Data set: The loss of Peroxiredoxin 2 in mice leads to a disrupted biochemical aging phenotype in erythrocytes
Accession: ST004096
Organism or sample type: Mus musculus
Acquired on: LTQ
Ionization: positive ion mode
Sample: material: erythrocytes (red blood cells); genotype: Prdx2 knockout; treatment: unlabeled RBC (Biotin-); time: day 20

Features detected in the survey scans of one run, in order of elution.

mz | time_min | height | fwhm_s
296.2 | 3.27 | 1.9e4 | 2
222.1 | 3.27 | 1.7e4 | 23
295.2 | 3.27 | 1.6e4 | 2
259.1 | 3.29 | 1.2e4 | 17
144.2 | 3.30 | 1.4e4 | 22
315.2 | 3.31 | 1.8e4 | 2
316.2 | 3.31 | 1.3e4 | 2
485.2 | 3.31 | 1.1e4 | 2
118.2 | 3.33 | 2.5e4 | 22
304.1 | 3.33 | 2.0e4 | 3
302.0 | 3.33 | 1.3e4 | 3
564.3 | 3.33 | 4.6e4 | 2
409.1 | 3.33 | 1.8e4 | 4
547.0 | 3.33 | 1.2e4 | 2
148.2 | 3.34 | 3.3e4 | 36
256.1 | 3.34 | 2.2e4 | 10
261.1 | 3.34 | 1.9e4 | 2
569.5 | 3.34 | 1.3e4 | 1
149.0 | 3.34 | 6.9e4 | 35
578.3 | 3.34 | 3.1e4 | 2
191.1 | 3.34 | 2.4e4 | 22
504.3 | 3.34 | 1.2e4 | 2
125.2 | 3.35 | 1.4e4 | 20
187.0 | 3.37 | 3.1e4 | 36
117.2 | 3.37 | 1.2e4 | 27
408.6 | 3.37 | 1.4e4 | 5
805.6 | 3.37 | 1.3e4 | 8
124.1 | 3.38 | 9.1e4 | 22
412.0 | 3.38 | 4.4e4 | 6
233.3 | 3.38 | 2.7e4 | 13
323.3 | 3.38 | 1.6e4 | 6
260.0 | 3.38 | 1.5e4 | 27
237.1 | 3.39 | 1.2e4 | 28
312.1 | 3.39 | 1.1e4 | 5
409.5 | 3.40 | 1.6e4 | 3
174.1 | 3.40 | 5.0e4 | 35
211.0 | 3.40 | 4.1e4 | 3
301.1 | 3.41 | 1.9e4 | 3
101.2 | 3.42 | 1.6e4 | 22
341.0 | 3.42 | 1.2e4 | 3
284.2 | 3.42 | 1.2e4 | 10
264.0 | 3.42 | 1.1e4 | 10
608.3 | 3.42 | 4.5e4 | 2
192.1 | 3.42 | 4.4e4 | 3
175.0 | 3.42 | 4.3e4 | 36
193.2 | 3.42 | 1.9e4 | 22
805.2 | 3.42 | 1.6e4 | 5
407.4 | 3.42 | 1.2e4 | 3
411.8 | 3.43 | 4.7e4 | 9
146.1 | 3.43 | 3.8e4 | 2
314.0 | 3.43 | 1.1e4 | 13
378.0 | 3.44 | 2.9e4 | 2
622.3 | 3.44 | 2.2e4 | 2
379.0 | 3.44 | 2.1e4 | 2
383.3 | 3.44 | 1.8e4 | 2
320.2 | 3.44 | 1.8e4 | 2
271.1 | 3.45 | 1.4e4 | 35
377.2 | 3.45 | 1.2e4 | 3
336.3 | 3.45 | 1.1e4 | 6
176.1 | 3.46 | 3.9e4 | 9
329.4 | 3.46 | 2.3e4 | 4
209.1 | 3.47 | 3.0e4 | 23
208.1 | 3.47 | 2.9e4 | 12
391.1 | 3.47 | 2.0e4 | 23
129.1 | 3.47 | 4.6e4 | 35
408.4 | 3.47 | 1.2e4 | 6
177.0 | 3.48 | 3.1e4 | 35
158.1 | 3.48 | 2.2e4 | 9
128.2 | 3.48 | 1.9e4 | 6
392.1 | 3.48 | 1.1e4 | 6
259.4 | 3.49 | 1.4e4 | 3
464.0 | 3.50 | 6.8e4 | 2
811.0 | 3.50 | 2.2e4 | 4
453.6 | 3.50 | 2.0e4 | 3
470.0 | 3.50 | 1.3e4 | 3
337.0 | 3.50 | 1.2e4 | 4
652.2 | 3.51 | 3.0e4 | 2
335.2 | 3.51 | 2.9e4 | 2
441.1 | 3.51 | 2.0e4 | 2
337.8 | 3.51 | 1.1e4 | 1
342.2 | 3.52 | 2.9e4 | 2
666.3 | 3.52 | 1.7e4 | 2
410.9 | 3.53 | 4.2e4 | 3
178.1 | 3.53 | 3.1e4 | 22
276.1 | 3.53 | 1.4e4 | 4
370.2 | 3.53 | 1.3e4 | 3
385.3 | 3.53 | 1.2e4 | 16
454.0 | 3.53 | 2.0e4 | 4
311.1 | 3.54 | 2.5e4 | 5
293.2 | 3.54 | 1.4e4 | 3
384.8 | 3.54 | 4.3e4 | 2
267.2 | 3.54 | 1.7e4 | 6
591.8 | 3.54 | 1.6e4 | 3
583.0 | 3.54 | 1.1e4 | 3
382.3 | 3.55 | 4.9e4 | 1
426.2 | 3.55 | 4.7e4 | 3
419.2 | 3.55 | 3.8e4 | 2
430.6 | 3.55 | 2.8e4 | 2
602.9 | 3.55 | 2.6e4 | 2
450.9 | 3.55 | 2.3e4 | 4
413.2 | 3.55 | 2.2e4 | 2
399.4 | 3.55 | 2.2e4 | 2
428.2 | 3.55 | 1.7e4 | 2
398.1 | 3.55 | 1.5e4 | 4
294.1 | 3.55 | 1.2e4 | 8
516.6 | 3.55 | 1.1e4 | 2
483.1 | 3.55 | 1.1e4 | 2
423.2 | 3.56 | 8.0e4 | 3
315.1 | 3.56 | 8.0e4 | 3
446.9 | 3.56 | 7.3e4 | 3
376.1 | 3.56 | 5.6e4 | 3
316.0 | 3.56 | 5.5e4 | 2
314.3 | 3.56 | 4.5e4 | 4
447.8 | 3.56 | 4.2e4 | 3
415.1 | 3.56 | 4.1e4 | 3
416.1 | 3.56 | 4.0e4 | 3
317.0 | 3.56 | 2.8e4 | 2
563.1 | 3.56 | 2.4e4 | 2
592.2 | 3.56 | 2.0e4 | 4
605.9 | 3.56 | 2.0e4 | 4
273.9 | 3.56 | 1.8e4 | 3
607.8 | 3.56 | 1.6e4 | 2
520.3 | 3.56 | 1.1e4 | 3
528.8 | 3.56 | 1.1e4 | 3
596.9 | 3.56 | 8.3e4 | 2
134.2 | 3.56 | 7.5e4 | 6
445.0 | 3.56 | 6.3e4 | 3
359.4 | 3.56 | 6.0e4 | 2
241.0 | 3.56 | 5.6e4 | 3
219.1 | 3.56 | 5.6e4 | 2
425.2 | 3.56 | 5.1e4 | 3
424.2 | 3.56 | 5.0e4 | 2
594.0 | 3.56 | 4.9e4 | 2
450.3 | 3.56 | 3.9e4 | 2
418.3 | 3.56 | 3.9e4 | 5
427.2 | 3.56 | 3.4e4 | 3
449.5 | 3.56 | 3.1e4 | 2
375.3 | 3.56 | 2.5e4 | 3
605.0 | 3.56 | 2.4e4 | 2
606.7 | 3.56 | 2.4e4 | 2
308.2 | 3.56 | 2.3e4 | 2
444.1 | 3.56 | 2.3e4 | 3
468.7 | 3.56 | 2.0e4 | 2
431.7 | 3.56 | 1.9e4 | 4
429.8 | 3.56 | 1.9e4 | 2
600.1 | 3.56 | 1.8e4 | 3
601.0 | 3.56 | 1.7e4 | 3
564.2 | 3.56 | 1.6e4 | 4
303.4 | 3.56 | 1.6e4 | 2
591.1 | 3.56 | 1.6e4 | 4
586.1 | 3.56 | 1.6e4 | 2
408.0 | 3.56 | 1.4e4 | 6
389.8 | 3.56 | 1.3e4 | 2
474.1 | 3.56 | 1.2e4 | 2
612.8 | 3.56 | 1.2e4 | 3
456.4 | 3.56 | 1.2e4 | 2
464.0 | 3.57 | 9.0e4 | 4
358.3 | 3.57 | 3.2e4 | 2
578.0 | 3.57 | 2.8e4 | 2
291.1 | 3.57 | 1.9e4 | 4
432.6 | 3.57 | 1.9e4 | 2
612.1 | 3.57 | 1.8e4 | 2
366.2 | 3.57 | 1.3e4 | 2
436.8 | 3.57 | 1.2e4 | 3
368.3 | 3.57 | 1.2e4 | 4
270.1 | 3.57 | 1.1e4 | 2
311.9 | 3.58 | 3.1e4 | 3
422.1 | 3.58 | 2.9e4 | 2
592.8 | 3.58 | 2.9e4 | 4
140.2 | 3.58 | 2.1e4 | 2
297.1 | 3.58 | 1.9e4 | 10
609.9 | 3.58 | 1.7e4 | 3
265.1 | 3.58 | 1.6e4 | 5
308.9 | 3.58 | 1.6e4 | 3
429.2 | 3.58 | 1.3e4 | 4
292.2 | 3.58 | 1.2e4 | 3
310.0 | 3.58 | 1.2e4 | 6
298.0 | 3.58 | 2.2e4 | 3
281.0 | 3.58 | 1.5e4 | 3
282.1 | 3.58 | 1.5e4 | 2
212.1 | 3.59 | 6.8e4 | 2
357.3 | 3.59 | 3.2e4 | 2
289.1 | 3.59 | 1.9e4 | 7
441.1 | 3.59 | 1.9e4 | 2
238.4 | 3.59 | 1.4e4 | 4
164.1 | 3.60 | 6.0e4 | 92
411.4 | 3.60 | 5.2e4 | 2
364.3 | 3.60 | 4.6e4 | 2
410.1 | 3.60 | 3.1e4 | 3
233.2 | 3.60 | 2.0e4 | 3
355.2 | 3.60 | 1.2e4 | 8
306.3 | 3.60 | 1.1e4 | 4
141.2 | 3.60 | 2.3e4 | 4
466.1 | 3.60 | 1.2e4 | 7
299.1 | 3.61 | 2.6e4 | 5
344.2 | 3.62 | 1.8e4 | 3
335.3 | 3.62 | 1.3e4 | 4
343.2 | 3.63 | 4.0e4 | 2
354.2 | 3.63 | 4.6e4 | 3
178.1 | 3.64 | 3.1e4 | 77
303.1 | 3.64 | 1.4e4 | 3
411.8 | 3.65 | 3.7e4 | 6
256.1 | 3.65 | 2.7e4 | 5
119.1 | 3.65 | 2.1e4 | 37
377.2 | 3.65 | 1.9e4 | 3
370.4 | 3.65 | 1.6e4 | 2
464.0 | 3.65 | 9.0e4 | 2
379.2 | 3.65 | 6.5e4 | 2
410.4 | 3.65 | 4.3e4 | 4
378.1 | 3.65 | 4.0e4 | 2
371.2 | 3.65 | 1.3e4 | 3
156.2 | 3.65 | 1.2e4 | 8
347.3 | 3.65 | 1.2e4 | 2
117.2 | 3.65 | 1.1e4 | 39
391.1 | 3.66 | 2.1e4 | 6
386.8 | 3.66 | 1.6e4 | 2
332.1 | 3.66 | 1.2e4 | 6
740.4 | 3.66 | 1.1e4 | 2
386.2 | 3.67 | 3.4e4 | 2
145.1 | 3.67 | 3.0e4 | 7
233.0 | 3.67 | 1.6e4 | 3
506.2 | 3.67 | 1.2e4 | 5
478.2 | 3.67 | 1.2e4 | 3
485.1 | 3.67 | 1.1e4 | 5
804.9 | 3.68 | 1.5e4 | 5
338.0 | 3.70 | 1.2e4 | 3
340.3 | 3.70 | 1.1e4 | 3
392.4 | 3.71 | 2.0e4 | 3
401.3 | 3.72 | 5.1e4 | 2
319.1 | 3.72 | 3.7e4 | 2
176.1 | 3.72 | 3.4e4 | 24
404.1 | 3.72 | 1.2e4 | 4
399.5 | 3.72 | 2.4e4 | 3
409.6 | 3.72 | 2.1e4 | 4
403.6 | 3.72 | 1.4e4 | 4
408.4 | 3.73 | 3.7e4 | 2
229.1 | 3.74 | 4.8e4 | 3
233.2 | 3.74 | 3.0e4 | 17
273.1 | 3.74 | 2.9e4 | 16
409.2 | 3.74 | 2.7e4 | 13
259.2 | 3.74 | 2.4e4 | 7
359.3 | 3.74 | 2.3e4 | 3
261.1 | 3.74 | 2.3e4 | 2
453.9 | 3.74 | 2.2e4 | 9
277.1 | 3.74 | 1.8e4 | 8
375.3 | 3.74 | 1.4e4 | 3
275.2 | 3.74 | 1.2e4 | 5
411.4 | 3.75 | 8.3e4 | 9
184.1 | 3.75 | 5.0e4 | 57
811.0 | 3.75 | 3.6e4 | 35
439.4 | 3.75 | 1.1e4 | 7
160.2 | 3.76 | 3.1e4 | 8
353.5 | 3.76 | 1.1e4 | 2
143.2 | 3.76 | 3.2e4 | 27
305.2 | 3.76 | 1.1e4 | 4
240.1 | 3.77 | 6.1e4 | 2
257.0 | 3.77 | 2.4e4 | 3
262.1 | 3.77 | 1.9e4 | 7
406.9 | 3.77 | 1.4e4 | 3
321.2 | 3.78 | 4.9e4 | 2
425.5 | 3.78 | 2.0e4 | 5
264.1 | 3.78 | 1.9e4 | 2
363.1 | 3.78 | 1.1e4 | 4
299.0 | 3.78 | 6.0e4 | 2
410.2 | 3.78 | 4.0e4 | 3
430.2 | 3.78 | 3.3e4 | 2
423.3 | 3.78 | 3.2e4 | 2
315.3 | 3.78 | 2.8e4 | 4
312.2 | 3.78 | 2.2e4 | 4
431.0 | 3.78 | 1.9e4 | 2
415.3 | 3.78 | 1.7e4 | 2
282.0 | 3.78 | 1.6e4 | 4
414.5 | 3.78 | 1.4e4 | 2
433.0 | 3.78 | 1.4e4 | 3
294.0 | 3.78 | 1.3e4 | 6
805.7 | 3.78 | 1.3e4 | 3
428.0 | 3.78 | 1.2e4 | 2
300.0 | 3.79 | 3.0e4 | 2
290.0 | 3.79 | 2.8e4 | 2
329.4 | 3.79 | 2.2e4 | 10
284.0 | 3.79 | 2.2e4 | 3
322.3 | 3.79 | 1.9e4 | 3
293.0 | 3.79 | 1.8e4 | 2
292.0 | 3.79 | 1.8e4 | 2
107.2 | 3.79 | 1.8e4 | 24
265.2 | 3.79 | 1.7e4 | 9
291.1 | 3.79 | 1.6e4 | 4
413.3 | 3.79 | 1.5e4 | 9
281.1 | 3.79 | 1.5e4 | 4
432.4 | 3.79 | 1.3e4 | 2
101.1 | 3.80 | 6.7e4 | 2
462.1 | 3.80 | 2.1e4 | 2
118.2 | 3.80 | 2.1e4 | 39
311.5 | 3.80 | 1.7e4 | 4
154.2 | 3.80 | 1.7e4 | 7
484.2 | 3.80 | 1.2e4 | 1
163.1 | 3.80 | 5.2e4 | 8
346.2 | 3.80 | 1.8e4 | 4
347.2 | 3.80 | 1.1e4 | 2
376.0 | 3.81 | 7.7e4 | 2
361.2 | 3.81 | 5.1e4 | 2
383.2 | 3.81 | 4.4e4 | 3
360.2 | 3.81 | 4.1e4 | 2
345.2 | 3.81 | 2.2e4 | 2
453.6 | 3.81 | 1.8e4 | 9
382.2 | 3.82 | 3.2e4 | 2
359.2 | 3.82 | 2.2e4 | 2
362.2 | 3.82 | 2.1e4 | 2
144.2 | 3.82 | 1.5e4 | 14
381.2 | 3.82 | 1.2e4 | 2
445.2 | 3.83 | 3.8e4 | 2
319.0 | 3.83 | 3.5e4 | 2
810.7 | 3.83 | 2.3e4 | 2
375.1 | 3.83 | 2.2e4 | 3
409.5 | 3.83 | 2.5e4 | 2
254.1 | 3.83 | 2.1e4 | 3
434.1 | 3.83 | 1.9e4 | 2
444.1 | 3.83 | 1.1e4 | 3
452.3 | 3.84 | 3.0e4 | 2
121.2 | 3.84 | 2.1e4 | 24
392.1 | 3.84 | 1.6e4 | 3
490.3 | 3.84 | 1.1e4 | 2
428.2 | 3.84 | 1.1e4 | 4
398.2 | 3.85 | 1.3e4 | 2
458.2 | 3.85 | 3.3e4 | 2
406.2 | 3.85 | 1.3e4 | 2
387.2 | 3.85 | 1.2e4 | 3
402.4 | 3.86 | 1.1e4 | 6
100.2 | 3.87 | 3.7e4 | 75
425.3 | 3.87 | 1.1e4 | 5
409.0 | 3.87 | 2.1e4 | 8
411.1 | 3.88 | 5.3e4 | 11
467.2 | 3.88 | 2.6e4 | 2
243.1 | 3.88 | 1.8e4 | 7
810.3 | 3.88 | 1.4e4 | 4
140.2 | 3.89 | 1.8e4 | 20
128.2 | 3.89 | 1.7e4 | 31
468.1 | 3.89 | 1.7e4 | 2
470.0 | 3.89 | 1.1e4 | 4
228.1 | 3.89 | 3.1e4 | 3
474.3 | 3.90 | 2.4e4 | 2
346.1 | 3.91 | 1.3e4 | 4
211.1 | 3.93 | 4.1e4 | 6
242.1 | 3.93 | 4.0e4 | 3
189.1 | 3.93 | 3.6e4 | 11
489.6 | 3.93 | 2.8e4 | 2
124.1 | 3.93 | 8.7e4 | 73
132.2 | 3.93 | 2.1e4 | 35
305.2 | 3.93 | 1.6e4 | 4
261.1 | 3.93 | 1.3e4 | 18
804.6 | 3.93 | 1.2e4 | 7
439.7 | 3.93 | 1.1e4 | 2
492.1 | 3.94 | 1.1e4 | 3
326.2 | 3.95 | 3.0e4 | 2
327.2 | 3.95 | 2.1e4 | 1
317.2 | 3.95 | 1.4e4 | 5
411.3 | 3.95 | 8.7e4 | 5
320.9 | 3.95 | 8.6e4 | 2
303.1 | 3.95 | 7.5e4 | 2
325.3 | 3.95 | 5.8e4 | 3
304.1 | 3.95 | 3.4e4 | 2
322.0 | 3.95 | 3.2e4 | 2
300.1 | 3.95 | 2.6e4 | 3
603.0 | 3.95 | 1.6e4 | 2
386.3 | 3.95 | 1.3e4 | 2
387.2 | 3.95 | 1.3e4 | 2
405.2 | 3.95 | 1.2e4 | 5
605.9 | 3.95 | 1.2e4 | 2
624.5 | 3.95 | 1.2e4 | 4
604.5 | 3.95 | 1.1e4 | 4
414.1 | 3.95 | 1.1e4 | 3
310.2 | 3.96 | 2.5e4 | 3
434.2 | 3.96 | 1.6e4 | 4
402.2 | 3.96 | 1.6e4 | 3
627.0 | 3.96 | 1.4e4 | 3
511.4 | 3.96 | 1.3e4 | 4
404.2 | 3.96 | 1.2e4 | 3
427.9 | 3.96 | 1.2e4 | 5
625.0 | 3.96 | 1.1e4 | 2
191.1 | 3.97 | 3.2e4 | 32
221.2 | 3.97 | 2.7e4 | 4
390.5 | 3.97 | 2.0e4 | 4
190.1 | 3.97 | 8.3e4 | 4
227.1 | 3.97 | 5.3e4 | 3
511.1 | 3.97 | 2.4e4 | 3
471.2 | 3.98 | 7.9e4 | 2
221.9 | 3.98 | 5.3e4 | 3
238.1 | 3.98 | 1.7e4 | 5
509.8 | 3.98 | 1.2e4 | 2
218.0 | 3.99 | 7.7e4 | 4
377.3 | 3.99 | 1.5e4 | 3
805.2 | 3.99 | 1.5e4 | 4
250.1 | 3.99 | 1.8e4 | 7
280.1 | 4.00 | 2.9e4 | 9
125.2 | 4.00 | 1.3e4 | 39
520.2 | 4.01 | 2.4e4 | 2
333.0 | 4.01 | 2.1e4 | 2
805.6 | 4.01 | 1.9e4 | 4
409.2 | 4.01 | 2.7e4 | 11
383.4 | 4.01 | 1.4e4 | 4
